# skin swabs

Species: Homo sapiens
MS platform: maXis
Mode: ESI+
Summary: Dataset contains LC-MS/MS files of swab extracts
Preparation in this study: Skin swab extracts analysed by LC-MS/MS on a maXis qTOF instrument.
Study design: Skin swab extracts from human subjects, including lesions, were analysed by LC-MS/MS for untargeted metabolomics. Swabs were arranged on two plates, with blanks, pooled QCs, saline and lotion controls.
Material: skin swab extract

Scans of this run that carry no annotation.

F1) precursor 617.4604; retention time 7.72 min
# above 50% of base peak
617.4605
# below 15%
89.0570; 287.1427; 299.1931; 330.6574; 355.2983; 373.3143; 439.0470; 496.3300; 497.3852; 590.4279; 601.5438; 602.5519; 614.4312

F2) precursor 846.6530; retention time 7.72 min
# above 50% of base peak
846.6539
# 15-50%
173.1552; 807.9925
# below 15%
115.1120; 131.1100; 189.1524; 203.1772; 321.6937; 439.0998; 539.2935; 684.9459; 781.0546; 809.0038; 844.5373

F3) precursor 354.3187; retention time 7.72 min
# above 50% of base peak
331.3018; 354.3195
# 15-50%
313.2968; 314.2979; 332.3103
# below 15%
85.0462; 97.0480; 99.0621; 113.0792; 123.1057; 147.0841; 163.1117; 268.2666; 336.3045

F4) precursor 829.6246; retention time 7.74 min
# above 50% of base peak
173.1544; 231.1947
# 15-50%
115.1111; 117.0938; 174.1570; 233.1732; 291.2137; 347.2866; 802.5516
# below 15%
289.2269; 293.2099; 407.3054; 810.4203; 827.4433

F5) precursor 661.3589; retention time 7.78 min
# above 50% of base peak
661.3569
# below 15%
97.0993; 177.1135; 183.9825; 185.0167; 229.2146; 265.1057; 339.1777; 493.3953; 541.4047; 542.4072; 581.4612; 659.4370; 659.4672

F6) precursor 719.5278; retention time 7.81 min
# above 50% of base peak
719.5270
# below 15%
199.1674; 205.9970; 214.1528; 290.9769; 306.1573; 355.3038; 407.8389; 467.0412; 641.3898; 650.0667; 707.9568; 716.5807; 717.5074

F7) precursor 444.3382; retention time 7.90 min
# above 50% of base peak
117.0908; 175.1343
# 15-50%
115.1136; 173.1539; 175.1525; 233.1740
# below 15%
116.1148; 176.1347; 203.1799; 235.1776; 291.2135; 340.1716; 349.2545; 367.2729

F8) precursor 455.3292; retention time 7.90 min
# above 50% of base peak
452.5187; 453.5221
# 15-50%
115.1123
# below 15%
81.0290; 117.0914; 173.1548; 174.1557; 214.1542; 231.1963; 233.1775; 270.3214; 347.2775; 429.2836; 455.3340

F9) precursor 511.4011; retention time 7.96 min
# above 50% of base peak
261.2236; 319.2593
# 15-50%
177.1239; 193.1237; 262.2277; 320.2646; 509.3354; 511.3951
# below 15%
117.0887; 163.1141; 264.1993; 313.2075; 460.3206; 489.3177

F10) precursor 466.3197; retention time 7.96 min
# above 50% of base peak
466.3204
# below 15%
81.0265; 171.0680; 187.1586; 203.0143; 270.3130; 298.2385; 298.3504; 299.0866; 343.1962; 348.7541; 414.8020; 455.8258; 464.5218

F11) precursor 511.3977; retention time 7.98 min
# above 50% of base peak
261.2192; 319.2658
# 15-50%
163.1134; 164.1156; 175.1113; 205.1453; 250.1944; 262.2348; 303.2563; 509.3289; 511.3974
# below 15%
177.1280; 259.2039; 508.6689

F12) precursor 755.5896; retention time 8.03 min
# above 50% of base peak
175.1301; 184.0748; 257.2476
# 15-50%
133.0898; 169.1945; 214.2294; 254.2504; 301.2742; 389.3223; 447.3780; 642.4070; 752.5035; 753.5018; 753.5483

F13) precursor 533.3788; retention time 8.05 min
# above 50% of base peak
531.3698; 533.3804
# 15-50%
133.0828; 157.1244; 331.2452; 349.2408
# below 15%
159.1261; 215.1620; 264.2025; 441.3391; 500.3783; 530.3798; 531.1811; 531.4565

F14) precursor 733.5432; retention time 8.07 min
# above 50% of base peak
733.5423
# below 15%
89.0608; 147.1014; 173.1584; 184.0739; 257.2466; 291.8282; 337.7460; 431.2367; 519.2924; 653.3832; 729.4638; 730.5544; 731.5342

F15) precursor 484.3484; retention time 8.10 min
# above 50% of base peak
115.1110; 173.1538
# 15-50%
81.0301; 117.0905; 175.1344; 214.1587; 231.1939; 233.1729; 407.3654; 443.3838
# below 15%
174.1584; 185.1329; 347.2773; 425.3819

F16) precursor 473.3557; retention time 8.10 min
# above 50% of base peak
117.0905; 175.1323
# 15-50%
115.1113; 173.1527; 233.1722; 291.2202
# below 15%
87.0441; 93.0739; 115.0711; 116.1159; 118.0906; 176.1401; 309.2242; 349.2592

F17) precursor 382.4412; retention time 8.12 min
# above 50% of base peak
382.4410
# below 15%
109.1046; 123.1132; 127.1114; 128.1150; 161.0102; 177.0953; 183.1723; 188.1626; 201.2391; 214.2500; 337.2357; 349.3031; 380.8349

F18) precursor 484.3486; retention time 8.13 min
# above 50% of base peak
115.1117; 117.0907; 173.1540
# 15-50%
81.0310; 174.1589; 175.1348; 214.1571; 231.1949; 289.2385; 347.2781; 369.2613; 371.2432; 429.3008
# below 15%
215.1307

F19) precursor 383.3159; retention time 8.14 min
# above 50% of base peak
383.3145
# below 15%
127.1098; 161.1322; 175.1525; 183.1626; 200.2373; 214.2537; 254.1411; 270.3297; 321.9399; 338.3366; 360.3547; 363.3121; 381.3704

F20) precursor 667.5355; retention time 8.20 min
# above 50% of base peak
664.4380; 664.9409
# 15-50%
665.4420
# below 15%
127.1476; 169.1965; 213.2219; 283.2612; 301.2742; 302.2769; 309.2808; 359.3087; 435.3699; 642.4296; 665.9517

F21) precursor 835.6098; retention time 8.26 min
# above 50% of base peak
835.6110
# below 15%
173.1168; 308.2065; 361.7532; 415.2856; 528.4113; 575.8822; 598.3844; 674.7816; 792.5697; 832.5294; 832.5681; 833.5270; 833.5907

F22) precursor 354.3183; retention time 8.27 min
# above 50% of base peak
354.3168
# 15-50%
313.2899; 331.3073
# below 15%
87.0602; 95.0141; 97.0448; 103.0800; 117.0746; 128.0784; 154.1041; 295.2873; 298.3059; 314.2834; 332.3002

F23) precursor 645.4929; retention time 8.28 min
# above 50% of base peak
645.4896
# below 15%
87.0464; 117.0527; 180.1203; 215.0872; 261.2224; 487.3054; 546.3574; 576.4112; 577.3886; 590.8447; 642.4285; 643.4517; 643.5981

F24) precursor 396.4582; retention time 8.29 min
# above 50% of base peak
396.4566
# below 15%
137.1286; 212.2410; 214.2528; 228.1235; 228.2730; 251.1812; 302.8008; 309.2771; 313.2402; 315.3114; 353.2564; 354.3025; 380.2425

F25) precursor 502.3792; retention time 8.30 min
# above 50% of base peak
117.0909; 175.1327
# 15-50%
115.1124; 173.1544; 233.1755; 291.2137
# below 15%
101.0963; 118.0956; 159.1424; 174.1571; 176.1358; 231.1957; 349.2574; 499.3868

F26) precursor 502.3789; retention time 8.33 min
# above 50% of base peak
117.0916
# 15-50%
115.0763; 115.1113; 173.1546; 175.1325; 233.1743; 291.2142
# below 15%
101.0960; 118.0924; 159.1399; 173.1190; 174.1584; 231.1946; 234.1733

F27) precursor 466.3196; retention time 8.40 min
# above 50% of base peak
466.3215
# 15-50%
177.1123; 189.0061; 190.9948; 212.0354; 223.0582; 239.2447; 250.1753; 268.9880; 270.3121; 271.3155; 325.2688; 429.2599; 455.3307

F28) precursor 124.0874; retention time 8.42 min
# above 50% of base peak
124.0872
# below 15%
105.9568

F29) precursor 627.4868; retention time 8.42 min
# above 50% of base peak
177.1272; 261.2192
# 15-50%
135.0784; 149.0966; 163.1111; 175.1311; 175.1628; 229.2159; 249.1622; 263.1197; 319.2648; 624.7474; 625.4240; 627.4877

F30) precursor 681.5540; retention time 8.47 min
# above 50% of base peak
89.0583; 101.0583; 217.1417; 261.2207; 285.2835; 315.2838; 373.3299; 678.9748; 679.4579
# 15-50%
233.1752; 257.2506; 319.2621; 391.3336; 489.4136

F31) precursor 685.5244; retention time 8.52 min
# above 50% of base peak
261.2207; 319.2613; 683.5384
# 15-50%
117.0908; 175.1316; 193.1222; 262.2257; 685.5306
# below 15%
127.1489; 251.1601; 263.2270; 320.2610; 377.3031; 493.3810

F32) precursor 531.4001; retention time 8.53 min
# above 50% of base peak
115.1114; 117.0908; 173.1537; 175.1325
# 15-50%
101.0949; 115.0758; 233.1737; 291.2187
# below 15%
118.0948; 159.1371; 174.1578; 176.1358; 292.2202; 349.2596

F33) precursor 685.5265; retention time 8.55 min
# above 50% of base peak
261.2217
# 15-50%
319.2619; 683.5463
# below 15%
85.1025; 127.1505; 175.1098; 193.1177; 261.2623; 262.2244; 301.2499; 309.2083; 320.2721; 321.2744; 377.3068

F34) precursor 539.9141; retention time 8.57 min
# above 50% of base peak
115.1108; 117.0893; 173.1526
# 15-50%
81.0306; 99.0817; 175.1326; 185.1355; 214.1546; 231.1952; 289.2350; 291.2197; 347.2893; 429.2815
# below 15%
311.2159

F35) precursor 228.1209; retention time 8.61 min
# above 50% of base peak
228.1205
# 15-50%
212.1227

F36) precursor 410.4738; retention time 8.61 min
# above 50% of base peak
410.4715
# below 15%
90.9750; 177.1169; 184.8896; 214.2515; 228.1181; 228.2679; 229.2653; 242.2846; 267.2329; 315.1621; 357.2695; 367.3628; 385.1520

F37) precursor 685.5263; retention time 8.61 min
# above 50% of base peak
261.2248; 319.2693; 683.5421
# 15-50%
121.0607; 163.1113; 175.1134; 175.1414; 238.1610; 262.2207; 292.2046; 299.1808; 320.2639; 377.3084; 683.4911

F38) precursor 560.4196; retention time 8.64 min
# above 50% of base peak
115.1116; 117.0906; 173.1525; 175.1364; 233.1736
# 15-50%
101.0986; 234.1815; 291.2199
# below 15%
87.0495; 118.0957; 191.1309; 231.1931; 251.1842; 407.3032

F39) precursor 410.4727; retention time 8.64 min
# above 50% of base peak
410.4699
# below 15%
115.0728; 190.9009; 214.2289; 228.1136; 228.1510; 228.2758; 230.2691; 231.9305; 242.2874; 243.2973; 365.1252; 394.4398; 408.3870

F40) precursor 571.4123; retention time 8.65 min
# above 50% of base peak
115.1122; 173.1533
# 15-50%
81.0309; 117.0914; 175.1321; 214.1557; 231.1995; 233.1740; 243.1772; 255.1595; 369.2665; 371.2376; 429.2813; 487.3214

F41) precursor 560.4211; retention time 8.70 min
# above 50% of base peak
115.1117; 117.0911; 173.1532; 175.1337
# 15-50%
233.1743; 291.2163
# below 15%
101.0963; 115.0745; 116.1170; 174.1559; 176.1362; 231.1966; 349.2595; 407.3060

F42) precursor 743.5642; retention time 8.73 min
# above 50% of base peak
261.2206; 319.2632
# 15-50%
262.2248; 743.5678
# below 15%
127.1482; 175.1113; 175.1336; 177.1274; 193.1191; 309.2022; 310.2064; 320.2727; 377.3041; 493.3887

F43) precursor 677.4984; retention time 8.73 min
# above 50% of base peak
677.4978
# below 15%
187.0864; 190.9077; 217.1774; 235.1002; 249.1700; 257.0437; 271.1529; 329.1642; 375.2116; 446.8216; 582.8931; 591.3216; 642.3809

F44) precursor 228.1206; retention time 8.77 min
# above 50% of base peak
228.1199
# 15-50%
200.9756
# below 15%
90.9734; 125.0717; 182.9634; 193.1544

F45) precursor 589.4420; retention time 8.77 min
# above 50% of base peak
589.4472
# below 15%
101.0974; 115.0721; 117.0911; 173.1611; 175.1368; 208.1390; 233.1774; 253.1833; 267.1391; 373.2140; 555.2998; 587.4714; 587.5533

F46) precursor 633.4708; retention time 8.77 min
# above 50% of base peak
633.4701
# below 15%
175.1301; 212.1448; 247.1211; 271.2617; 287.1426; 328.7215; 355.1412; 426.3453; 449.2963; 481.7822; 525.4910; 581.8826; 590.9754

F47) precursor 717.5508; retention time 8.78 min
# above 50% of base peak
717.5472
# below 15%
99.0795; 101.0933; 117.0887; 131.1055; 162.9078; 171.0779; 191.1290; 211.0237; 407.3032; 410.2712; 475.2903; 563.3642; 715.5375

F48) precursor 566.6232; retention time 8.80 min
# above 50% of base peak
310.3099; 564.6469; 566.6227
# 15-50%
282.2788; 564.5961
# below 15%
89.0546; 229.2197; 299.2962; 309.3283; 311.3034; 329.3048; 401.9817; 438.3472; 463.3080

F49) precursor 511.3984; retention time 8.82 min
# above 50% of base peak
511.3974
# below 15%
93.0727; 98.9826; 177.1153; 223.8946; 254.2476; 292.7913; 299.3091; 300.2252; 306.8207; 370.2953; 382.3288; 476.4416; 507.8170

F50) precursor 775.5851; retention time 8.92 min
# above 50% of base peak
775.5889
# below 15%
113.1344; 219.1656; 271.1343; 273.2109; 473.3057; 502.3183; 503.3175; 611.4301; 611.9221; 693.9921; 702.7897; 772.5434; 773.5685

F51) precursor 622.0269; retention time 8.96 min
# above 50% of base peak
622.0285
# 15-50%
115.0696; 115.1121; 117.0893; 231.1994; 240.2376; 267.9380; 289.9381; 290.9189; 298.3410; 416.9667; 540.0052
# below 15%
366.2697; 619.4841

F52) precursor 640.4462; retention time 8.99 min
# above 50% of base peak
640.4453
# below 15%
85.1003; 115.1124; 173.1572; 175.1383; 231.1906; 311.2157; 312.2963; 429.2819; 531.0687; 618.3098; 619.6260; 637.9741; 638.4927

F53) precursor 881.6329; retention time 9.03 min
# above 50% of base peak
881.6313
# below 15%
115.0782; 115.1107; 117.0935; 173.1528; 174.1445; 175.1241; 232.1789; 331.2020; 489.3181; 640.4343; 877.6498; 878.6711; 879.6152

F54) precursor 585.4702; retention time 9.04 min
# above 50% of base peak
585.4708
# below 15%
117.0905; 191.1441; 231.2014; 271.1448; 272.2541; 282.2795; 285.9134; 287.1911; 328.1973; 402.8957; 407.2598; 582.4166; 583.4540

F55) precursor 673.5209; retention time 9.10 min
# above 50% of base peak
673.5147
# 15-50%
640.4457; 641.4500; 671.4946
# below 15%
118.0936; 124.0866; 173.1627; 228.1306; 350.2602; 372.2941; 481.2354; 503.3188; 505.3872; 671.5651

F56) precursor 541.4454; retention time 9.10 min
# above 50% of base peak
541.4449
# 15-50%
282.2780; 284.2810
# below 15%
156.1388; 173.1183; 191.9100; 283.2779; 299.1391; 391.2051; 496.3994; 511.4071; 538.4365; 538.4561; 539.3856

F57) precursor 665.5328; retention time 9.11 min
# above 50% of base peak
640.4493; 665.5272
# 15-50%
98.0692; 168.1242; 171.1386; 309.2760
# below 15%
115.1130; 157.1266; 286.1910; 289.2424; 299.2952; 349.2906; 640.9396; 663.6206

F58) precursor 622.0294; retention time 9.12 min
# above 50% of base peak
115.1119; 117.0907; 173.1536; 175.1335
# 15-50%
115.0757; 174.1564; 233.1752; 622.0261
# below 15%
176.1395; 234.1788; 291.2195; 292.2174; 349.2597; 350.2617

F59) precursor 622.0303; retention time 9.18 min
# above 50% of base peak
622.0294
# below 15%
89.0644; 115.1113; 117.0918; 170.1986; 171.1370; 228.1229; 233.1744; 234.1788; 264.2763; 278.8603; 291.2186; 321.2649; 619.5385

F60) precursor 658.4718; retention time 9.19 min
# above 50% of base peak
115.1123; 173.1543
# 15-50%
81.0296; 117.0904; 174.1577; 214.1570; 231.1942; 233.1782; 243.1716; 255.1564; 347.2818; 369.2601; 371.2388; 427.3117
